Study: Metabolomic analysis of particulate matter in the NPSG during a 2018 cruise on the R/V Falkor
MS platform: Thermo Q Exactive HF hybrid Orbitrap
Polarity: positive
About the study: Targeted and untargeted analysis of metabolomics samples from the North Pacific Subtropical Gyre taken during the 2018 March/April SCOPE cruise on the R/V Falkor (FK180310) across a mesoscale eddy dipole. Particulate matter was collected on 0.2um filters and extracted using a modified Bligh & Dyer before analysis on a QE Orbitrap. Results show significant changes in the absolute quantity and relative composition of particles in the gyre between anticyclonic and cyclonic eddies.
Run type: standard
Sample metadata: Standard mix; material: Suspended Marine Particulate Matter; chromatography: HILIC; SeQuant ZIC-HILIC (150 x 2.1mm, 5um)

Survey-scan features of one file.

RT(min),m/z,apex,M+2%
8.77,274.129,4.3e4,-
8.79,498.950,6.3e4,-
8.79,223.987,6.3e4,-
8.79,447.146,6.0e4,-
8.79,266.160,5.8e4,-
8.79,113.096,4.8e4,-
8.79,153.127,4.7e4,-
8.79,126.091,4.4e4,-
8.79,222.170,3.5e4,-
8.80,292.139,8.2e4,-
8.80,388.145,6.4e4,-
8.80,157.979,6.2e4,-
8.80,139.087,6.0e4,-
8.80,236.113,5.7e4,-
8.80,163.112,5.6e4,-
8.80,187.144,5.1e4,-
8.80,396.037,5.1e4,-
8.80,149.133,5.0e4,-
8.80,216.123,4.8e4,-
8.80,130.050,4.7e4,-
8.80,313.044,4.4e4,-
8.80,174.076,4.3e4,-
8.82,121.966,6.6e4,-
8.82,149.082,5.7e4,-
8.82,295.114,5.4e4,-
8.82,197.081,3.7e4,-
8.83,166.098,9.0e4,-
8.83,114.055,7.8e4,-
8.83,166.086,7.6e4,-
8.83,178.123,6.3e4,-
8.83,310.186,5.5e4,-
8.83,142.087,5.2e4,-
8.83,239.164,4.7e4,-
8.83,316.175,4.1e4,-
8.85,214.107,7.4e4,-
8.85,209.154,6.0e4,-
8.85,179.997,5.9e4,-
8.85,73.029,5.8e4,-
8.85,294.191,5.7e4,-
8.85,279.001,4.5e4,-
8.85,193.002,4.3e4,-
8.86,62.019,5.6e4,-
8.86,138.103,4.8e4,-
8.88,134.643,9.1e4,-
8.88,407.166,8.9e4,-
8.88,135.454,8.9e4,-
8.88,227.277,6.0e4,-
8.88,105.954,5.7e4,-
8.88,287.149,5.6e4,-
8.88,414.981,5.1e4,-
8.88,213.160,4.3e4,-
8.89,223.169,3.9e4,-
8.91,127.039,4.7e4,-
8.92,143.067,8.8e4,-
8.92,147.117,5.2e4,-
8.92,97.029,4.8e4,-
8.92,329.964,4.5e4,-
8.92,207.102,4.2e4,-
8.94,100.040,4.9e4,-
8.94,150.077,4.0e4,-
8.95,95.050,9.6e4,-
8.95,318.103,8.3e4,-
8.95,300.165,7.5e4,-
8.95,316.160,7.3e4,-
8.95,140.082,6.9e4,-
8.95,354.051,6.4e4,-
8.95,129.066,6.2e4,-
8.95,145.049,5.4e4,-
8.95,191.107,5.2e4,-
8.95,242.139,4.1e4,-
8.97,382.243,5.0e4,-
8.97,285.133,4.7e4,-
8.98,122.547,4.7e4,-
9.00,170.089,8.3e4,-
9.00,247.167,7.7e4,-
9.00,199.133,5.7e4,-
9.01,202.180,6.3e4,-
9.01,408.223,4.6e4,-
9.01,172.181,4.4e4,-
9.01,237.112,4.3e4,-
9.01,228.232,4.1e4,-
9.01,73.065,4.0e4,-
9.01,140.067,3.9e4,-
9.03,116.989,5.9e4,-
9.03,98.995,4.3e4,-
9.03,101.985,3.9e4,-
9.07,306.118,8.8e4,-
9.07,259.118,5.1e4,-
9.09,96.081,7.4e4,-
9.10,165.127,4.4e4,-
9.10,196.133,3.8e4,-
9.12,290.196,7.5e4,-
9.12,180.102,7.0e4,-
9.12,64.016,5.6e4,-
9.13,261.035,9.6e4,-
9.13,263.228,9.5e4,-
9.13,149.096,8.6e4,-
9.13,261.904,7.6e4,-
9.13,133.101,7.5e4,-
9.13,169.134,7.0e4,-
